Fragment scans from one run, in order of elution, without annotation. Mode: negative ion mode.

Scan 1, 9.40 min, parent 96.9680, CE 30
78.957:100 96.968:12

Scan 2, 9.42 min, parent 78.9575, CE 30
78.957:100

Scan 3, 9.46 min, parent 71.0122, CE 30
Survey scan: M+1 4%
60.991:21 71.012:100

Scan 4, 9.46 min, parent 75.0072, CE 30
72.992:6 75.007:100

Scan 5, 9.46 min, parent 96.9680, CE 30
78.957:100 96.968:14

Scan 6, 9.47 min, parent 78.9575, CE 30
78.957:100

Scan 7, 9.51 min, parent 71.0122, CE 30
65.277:18 67.439:16 71.012:100

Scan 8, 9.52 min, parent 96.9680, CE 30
78.957:100 96.968:14

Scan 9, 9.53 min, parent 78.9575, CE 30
61.997:1 78.957:100

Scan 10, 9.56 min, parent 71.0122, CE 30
54.326:22 71.012:100

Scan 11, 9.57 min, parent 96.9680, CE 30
78.957:100 96.968:15

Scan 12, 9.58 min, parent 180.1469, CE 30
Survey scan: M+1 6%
138.125:100 163.120:5 180.147:12

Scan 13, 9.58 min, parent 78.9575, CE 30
76.903:1 78.957:100

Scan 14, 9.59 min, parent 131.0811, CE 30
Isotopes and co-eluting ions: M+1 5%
51.337:4 52.331:3 53.343:4 54.462:3 56.305:3 96.886:3 131.081:100

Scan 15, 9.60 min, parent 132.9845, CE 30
71.012:65 72.992:13 89.023:8 115.002:100

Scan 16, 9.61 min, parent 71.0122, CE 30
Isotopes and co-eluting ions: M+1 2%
56.657:19 59.094:20 62.778:20 64.096:23 65.507:22 71.012:100

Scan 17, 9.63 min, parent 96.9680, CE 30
78.957:100 96.968:14

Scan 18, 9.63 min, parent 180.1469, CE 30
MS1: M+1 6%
138.125:100 163.120:5 180.147:12

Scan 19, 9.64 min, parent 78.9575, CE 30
54.429:1 68.305:1 78.957:100

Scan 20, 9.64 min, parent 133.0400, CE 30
71.012:64 72.992:11 89.023:8 115.002:100

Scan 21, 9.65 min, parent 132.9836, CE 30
71.012:67 72.992:15 89.023:8 115.002:100

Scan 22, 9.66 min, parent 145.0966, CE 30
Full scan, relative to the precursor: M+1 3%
53.669:5 57.927:5 58.554:5 61.311:4 124.439:5 126.231:4 145.097:100

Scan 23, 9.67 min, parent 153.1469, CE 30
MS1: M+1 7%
52.178:2 153.147:100

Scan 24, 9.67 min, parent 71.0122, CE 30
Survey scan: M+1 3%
57.254:24 71.012:100

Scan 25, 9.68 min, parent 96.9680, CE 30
78.957:100 96.968:13

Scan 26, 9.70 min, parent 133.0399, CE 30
71.012:64 72.992:14 89.023:10 115.002:100

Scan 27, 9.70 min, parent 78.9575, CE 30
50.842:2 74.941:2 78.957:100

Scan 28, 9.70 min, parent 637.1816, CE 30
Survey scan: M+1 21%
71.012:6 115.002:25 133.013:100

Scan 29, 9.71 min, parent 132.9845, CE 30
71.012:62 72.992:12 89.023:6 115.002:100

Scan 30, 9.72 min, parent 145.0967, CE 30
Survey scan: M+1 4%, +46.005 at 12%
54.935:18 97.730:20 101.840:18 108.545:20 112.321:21 145.097:100

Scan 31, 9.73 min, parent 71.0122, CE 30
67.177:17 71.012:100

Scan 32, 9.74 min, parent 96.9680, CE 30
78.957:100 96.968:12

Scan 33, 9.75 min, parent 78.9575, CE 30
53.525:2 53.818:1 61.952:1 78.957:100

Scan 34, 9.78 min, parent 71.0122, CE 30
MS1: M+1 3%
50.629:16 51.053:17 51.237:16 51.654:20 51.711:17 52.494:18 52.942:18 53.930:16 58.524:19 58.616:19 61.197:23 61.354:15 61.562:18 62.108:16 62.548:19 65.476:19 67.197:16 71.012:100

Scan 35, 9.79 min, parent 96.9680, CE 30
78.957:100 96.968:15

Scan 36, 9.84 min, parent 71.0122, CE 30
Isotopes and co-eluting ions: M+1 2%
53.119:57 56.415:69 64.820:56 71.012:100

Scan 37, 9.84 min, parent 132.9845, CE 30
71.012:61 72.991:13 89.023:8 115.002:100

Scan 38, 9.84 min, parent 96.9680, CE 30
78.957:100 96.968:15

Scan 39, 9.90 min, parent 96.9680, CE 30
78.957:100 96.968:14

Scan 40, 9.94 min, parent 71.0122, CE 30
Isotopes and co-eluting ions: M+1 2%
71.012:100

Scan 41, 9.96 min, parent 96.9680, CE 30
78.957:100 96.968:13

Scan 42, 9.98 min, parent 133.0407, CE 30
71.012:67 72.992:14 89.023:6 115.002:100

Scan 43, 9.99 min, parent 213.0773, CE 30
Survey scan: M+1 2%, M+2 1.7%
63.961:2 64.969:12 147.100:3 149.115:10 213.077:100

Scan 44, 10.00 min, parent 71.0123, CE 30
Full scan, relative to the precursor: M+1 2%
51.413:17 52.109:17 52.327:15 54.890:17 54.907:15 55.530:17 55.654:16 56.846:15 57.632:16 59.390:16 61.127:15 61.388:15 64.212:15 65.012:15 68.738:15 69.449:18 69.482:16 71.012:100

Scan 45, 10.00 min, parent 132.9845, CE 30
71.012:61 72.992:16 89.023:7 115.002:100

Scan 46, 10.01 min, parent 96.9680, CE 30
78.957:100 96.968:14

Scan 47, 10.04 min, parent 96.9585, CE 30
78.957:13 79.956:6 96.958:100

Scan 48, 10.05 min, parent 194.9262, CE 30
96.958:100

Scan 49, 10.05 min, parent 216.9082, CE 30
96.958:100 216.908:4

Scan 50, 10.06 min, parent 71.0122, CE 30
66.290:29 71.012:100

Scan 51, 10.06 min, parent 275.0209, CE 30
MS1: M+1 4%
71.012:4 109.022:4 115.002:45 159.009:75 275.020:100

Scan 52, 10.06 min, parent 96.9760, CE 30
78.958:20 79.956:100

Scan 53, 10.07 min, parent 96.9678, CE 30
78.957:26 79.956:100

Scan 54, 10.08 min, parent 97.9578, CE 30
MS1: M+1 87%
50.468:4 53.792:4 80.851:4 95.385:5 97.958:100

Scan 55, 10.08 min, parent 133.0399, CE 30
71.012:72 72.992:15 89.023:11 115.002:100

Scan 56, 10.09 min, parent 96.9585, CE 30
78.957:7 79.956:6 96.958:100

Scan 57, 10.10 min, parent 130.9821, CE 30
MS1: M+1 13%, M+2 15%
60.227:72 71.362:72 86.442:100

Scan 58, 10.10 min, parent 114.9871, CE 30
71.012:5 102.987:100

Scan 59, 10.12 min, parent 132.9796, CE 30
71.012:66 72.991:13 89.023:6 115.002:100

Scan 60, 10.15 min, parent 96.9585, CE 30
78.957:34 79.956:7 96.958:100

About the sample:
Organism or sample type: Homo sapiens
Instrument: Thermo Q Exactive Plus Orbitrap
Method: HILIC, negative mode
Time: time point 5
Material: jejunum lumen supernatant
Run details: factor: Time point 5
Project: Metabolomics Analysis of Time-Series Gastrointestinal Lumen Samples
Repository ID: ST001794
